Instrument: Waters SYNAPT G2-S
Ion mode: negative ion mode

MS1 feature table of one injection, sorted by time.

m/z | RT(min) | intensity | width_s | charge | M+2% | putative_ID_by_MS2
199.097 | 5.61 | 1.3e4 | 16 | - | - |
221.079 | 5.61 | 8.3e3 | 16 | 1 | - |
155.107 | 5.61 | 3.0e3 | 32 | - | - |
381.118 | 5.61 | 3.0e3 | 28 | - | - |
203.128 | 5.61 | 2.8e3 | 12 | - | - |
473.143 | 5.69 | 2.9e4 | 12 | - | - |
141.092 | 5.69 | 2.0e3 | 15 | - | - |
209.079 | 5.69 | 1.5e3 | 28 | - | - |
439.158 | 5.75 | 2.0e5 | 12 | 1 | - |
461.140 | 5.75 | 4.9e4 | 12 | 1 | - |
543.278 | 5.75 | 3.1e4 | 15 | - | - |
339.107 | 5.75 | 7.5e3 | 20 | - | - |
529.128 | 5.75 | 4.1e3 | 15 | - | - |
407.189 | 5.75 | 3.6e3 | 20 | - | - |
243.123 | 5.75 | 2.5e3 | 20 | - | - |
383.133 | 5.75 | 2.3e3 | 20 | - | - |
449.201 | 5.75 | 2.2e3 | 20 | - | - |
597.114 | 5.75 | 1.8e3 | 37 | - | - |
377.180 | 5.81 | 7.3e3 | 20 | 1 | - |
317.123 | 5.81 | 3.9e3 | 17 | - | - |
401.143 | 5.81 | 3.3e3 | 28 | - | - |
399.162 | 5.81 | 2.1e3 | 15 | - | - |
437.142 | 5.81 | 1.7e3 | 25 | - | - |
347.169 | 5.89 | 4.3e4 | 17 | - | - |
383.169 | 5.89 | 8.4e3 | 25 | - | - |
385.184 | 5.89 | 6.6e3 | 17 | 1 | 107 |
415.156 | 5.89 | 3.8e3 | 28 | - | - |
385.148 | 5.89 | 3.6e3 | 49 | - | - |
455.151 | 5.89 | 2.3e3 | 20 | - | - |
273.133 | 5.89 | 1.8e3 | 17 | - | - |
451.155 | 5.89 | 1.7e3 | 20 | - | - |
239.128 | 5.94 | 1.4e4 | 35 | - | - |
396.110 | 5.94 | 1.2e4 | 20 | - | - |
198.113 | 5.94 | 5.8e3 | 12 | - | - |
409.146 | 5.94 | 2.4e3 | 21 | - | - |
445.170 | 5.94 | 2.3e3 | 28 | - | - |
473.237 | 5.94 | 2.2e3 | 17 | - | - |
450.174 | 5.94 | 2.1e3 | 12 | - | - |
259.027 | 6.02 | 3.0e4 | 24 | - | - |
343.084 | 6.02 | 2.9e4 | 12 | - | - |
199.097 | 6.02 | 1.5e4 | 24 | 1 | - |
245.138 | 6.02 | 5.4e3 | 20 | - | - |
401.180 | 6.02 | 4.5e3 | 40 | - | - |
449.200 | 6.02 | 2.9e3 | 20 | - | - |
461.200 | 6.02 | 2.0e3 | 13 | - | - |
541.262 | 6.08 | 5.0e5 | 13 | 1 | 6 |
609.249 | 6.08 | 3.2e4 | 13 | 1 | 10 |
445.205 | 6.08 | 9.7e3 | 17 | 1 | - |
427.158 | 6.08 | 9.6e3 | 20 | - | - |
511.252 | 6.08 | 7.3e3 | 28 | - | - |
281.102 | 6.08 | 6.8e3 | 25 | - | - |
413.216 | 6.08 | 6.4e3 | 24 | - | - |
363.202 | 6.08 | 4.2e3 | 12 | - | - |
274.111 | 6.08 | 2.9e3 | 37 | - | - |
625.220 | 6.08 | 2.9e3 | 25 | - | - |
448.159 | 6.08 | 2.7e3 | 32 | - | - |
269.174 | 6.08 | 1.7e3 | 24 | - | - |
413.142 | 6.08 | 1.6e3 | 33 | - | - |
411.201 | 6.16 | 5.8e4 | 15 | 1 | - |
439.159 | 6.16 | 5.3e4 | 12 | 1 | - |
201.113 | 6.16 | 2.7e4 | 15 | 1 | - |
431.227 | 6.16 | 1.9e4 | 15 | - | - |
345.154 | 6.16 | 1.4e4 | 20 | - | - |
507.146 | 6.16 | 5.1e3 | 12 | - | - |
479.189 | 6.16 | 4.8e3 | 15 | - | - |
407.190 | 6.16 | 4.3e3 | 20 | 1 | - |
523.252 | 6.16 | 3.6e3 | 20 | - | - |
461.142 | 6.16 | 2.9e3 | 17 | - | - |
139.113 | 6.16 | 2.9e3 | 15 | - | - |
403.159 | 6.16 | 2.4e3 | 20 | - | - |
443.190 | 6.16 | 2.2e3 | 86 | - | - |
185.118 | 6.16 | 2.1e3 | 28 | - | - |
297.040 | 6.16 | 1.7e3 | 25 | - | - |
425.142 | 6.16 | 1.6e3 | 15 | - | - |
383.152 | 6.22 | 9.7e4 | 12 | 1 | - | C19H27O6S-
354.100 | 6.22 | 9.4e4 | 12 | - | - |
507.206 | 6.22 | 2.0e4 | 33 | - | - |
537.231 | 6.22 | 1.6e4 | 33 | 1 | - |
431.190 | 6.22 | 1.0e4 | 17 | 1 | - |
477.232 | 6.22 | 7.4e3 | 17 | 1 | - |
223.096 | 6.22 | 7.4e3 | 17 | - | - |
387.201 | 6.22 | 7.0e3 | 17 | - | - |
377.180 | 6.22 | 6.2e3 | 17 | - | - |
363.165 | 6.22 | 5.7e3 | 29 | - | - |
455.153 | 6.22 | 2.7e3 | 25 | - | - |
499.213 | 6.22 | 2.2e3 | 20 | - | - |
399.163 | 6.22 | 2.1e3 | 17 | - | - |
475.217 | 6.22 | 2.0e3 | 29 | 1 | - |
462.175 | 6.28 | 7.5e4 | 20 | 1 | - |
253.144 | 6.28 | 5.4e3 | 15 | - | - |
509.236 | 6.28 | 4.6e3 | 15 | - | - |
447.221 | 6.28 | 4.4e3 | 15 | 1 | - |
361.149 | 6.28 | 3.5e3 | 20 | 1 | - |
239.092 | 6.28 | 3.4e3 | 12 | - | - |
429.192 | 6.28 | 2.8e3 | 25 | - | - |
272.095 | 6.28 | 2.3e3 | 29 | - | - |
381.135 | 6.28 | 2.2e3 | 42 | - | - |
344.153 | 6.28 | 1.7e3 | 17 | - | - |
179.107 | 6.28 | 1.6e3 | 25 | - | - |
541.263 | 6.36 | 3.1e5 | 17 | 1 | - |
